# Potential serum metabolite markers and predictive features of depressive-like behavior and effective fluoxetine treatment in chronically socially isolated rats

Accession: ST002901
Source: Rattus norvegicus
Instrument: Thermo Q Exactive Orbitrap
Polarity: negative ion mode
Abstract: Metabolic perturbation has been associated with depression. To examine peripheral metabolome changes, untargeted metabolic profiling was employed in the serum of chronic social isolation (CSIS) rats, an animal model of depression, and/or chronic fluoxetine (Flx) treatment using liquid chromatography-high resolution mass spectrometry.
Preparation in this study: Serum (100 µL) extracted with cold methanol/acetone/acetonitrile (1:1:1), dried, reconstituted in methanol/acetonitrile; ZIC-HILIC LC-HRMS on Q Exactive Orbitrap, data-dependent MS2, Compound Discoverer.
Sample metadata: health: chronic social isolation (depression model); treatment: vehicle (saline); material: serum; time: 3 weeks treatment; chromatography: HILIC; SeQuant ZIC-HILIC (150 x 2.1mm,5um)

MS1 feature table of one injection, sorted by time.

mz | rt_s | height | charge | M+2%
114.9911 | 932 | 1.3e4 | - | -
171.9873 | 932 | 1.1e4 | - | -
94.0055 | 932 | 9.3e3 | - | -
89.0922 | 932 | 7.6e3 | - | -
75.0090 | 936 | 4.4e5 | - | -
146.9671 | 936 | 3.8e5 | - | -
89.0154 | 936 | 6.0e4 | - | -
77.0153 | 936 | 1.0e4 | - | -
224.0416 | 936 | 8.4e3 | - | -
123.0293 | 936 | 8.3e3 | - | -
157.0376 | 936 | 7.3e3 | - | -
89.0280 | 939 | 3.2e5 | - | -
244.1302 | 939 | 6.5e4 | - | -
188.9499 | 939 | 5.4e4 | - | -
136.9110 | 939 | 1.0e4 | - | -
302.1469 | 942 | 2.8e5 | - | -
155.8752 | 942 | 9.3e4 | - | -
157.8731 | 942 | 5.3e4 | - | -
284.1615 | 942 | 2.4e4 | - | -
207.9190 | 942 | 1.2e4 | - | -
163.9093 | 942 | 1.2e4 | - | -
172.0989 | 942 | 1.2e4 | - | -
265.1477 | 942 | 1.1e4 | - | -
166.8341 | 942 | 9.5e3 | - | -
118.0061 | 942 | 7.1e3 | - | -
126.9372 | 945 | 3.3e5 | 1 | -
186.1255 | 945 | 1.8e5 | - | -
172.1101 | 945 | 1.6e5 | - | -
145.0993 | 945 | 6.1e4 | - | -
144.9605 | 945 | 3.6e4 | - | -
216.8944 | 945 | 2.0e4 | - | -
89.0370 | 945 | 1.5e4 | - | -
324.9238 | 945 | 1.0e4 | - | -
186.9547 | 945 | 8.4e3 | - | -
165.0314 | 945 | 7.8e3 | - | -
188.0571 | 945 | 7.7e3 | - | -
185.0826 | 945 | 7.1e3 | - | -
162.8401 | 949 | 3.5e5 | 1 | 31
126.9371 | 949 | 3.2e5 | 1 | -
160.8430 | 949 | 3.2e5 | - | -
187.8617 | 949 | 8.9e4 | - | -
89.0157 | 949 | 5.7e4 | - | -
189.8588 | 949 | 5.1e4 | - | -
201.1252 | 949 | 4.3e4 | - | -
214.8976 | 949 | 3.2e4 | - | -
158.8477 | 949 | 2.4e4 | - | -
168.8371 | 949 | 2.2e4 | - | -
159.8797 | 949 | 2.2e4 | - | -
161.8767 | 949 | 1.6e4 | - | -
89.0072 | 949 | 1.4e4 | - | -
254.9168 | 949 | 1.4e4 | - | -
185.8459 | 949 | 1.3e4 | - | -
208.9743 | 949 | 1.2e4 | - | -
241.9162 | 949 | 1.2e4 | - | -
63.9925 | 949 | 1.1e4 | - | -
183.8491 | 949 | 1.1e4 | - | -
176.8441 | 949 | 9.4e3 | - | -
143.8662 | 949 | 8.8e3 | - | -
216.0365 | 949 | 8.1e3 | - | -
297.1201 | 952 | 6.2e4 | - | -
98.9567 | 952 | 4.4e4 | - | -
203.1044 | 952 | 4.1e4 | - | -
164.9484 | 952 | 3.0e4 | - | -
216.9096 | 952 | 1.8e4 | - | -
141.8691 | 952 | 1.4e4 | - | -
196.8853 | 952 | 1.3e4 | - | -
122.8996 | 952 | 8.1e3 | - | -
154.9198 | 952 | 7.8e3 | - | -
164.9359 | 952 | 7.1e3 | - | -
187.1207 | 955 | 4.1e5 | 1 | -
274.1407 | 955 | 3.9e5 | - | -
296.1225 | 955 | 3.7e4 | - | -
262.9895 | 955 | 1.2e4 | - | -
218.9826 | 955 | 1.1e4 | - | -
126.0322 | 959 | 2.6e4 | - | -
187.9426 | 959 | 2.4e4 | - | -
164.0476 | 959 | 8.4e3 | - | -
89.0025 | 962 | 8.2e4 | - | -
118.0605 | 962 | 1.1e4 | - | -
203.9372 | 965 | 2.5e4 | - | -
80.9752 | 965 | 2.3e4 | - | -
103.0048 | 965 | 2.0e4 | - | -
100.0049 | 965 | 1.7e4 | - | -
243.9580 | 965 | 1.7e4 | - | -
127.0048 | 965 | 1.6e4 | - | -
128.0543 | 965 | 1.5e4 | - | -
157.0516 | 965 | 1.3e4 | - | -
175.0257 | 965 | 1.3e4 | - | -
283.0228 | 965 | 1.2e4 | - | -
77.0155 | 965 | 9.6e3 | - | -
222.0500 | 969 | 4.8e5 | 1 | -
61.9882 | 969 | 4.7e5 | - | -
318.1426 | 969 | 4.5e5 | - | -
162.0710 | 969 | 4.2e5 | - | -
137.0368 | 969 | 3.5e5 | 1 | -
217.0581 | 969 | 2.5e5 | - | -
135.0311 | 969 | 2.4e5 | - | -
118.0816 | 969 | 2.4e5 | - | -
253.9871 | 969 | 2.2e5 | - | -
340.1246 | 969 | 2.2e5 | - | -
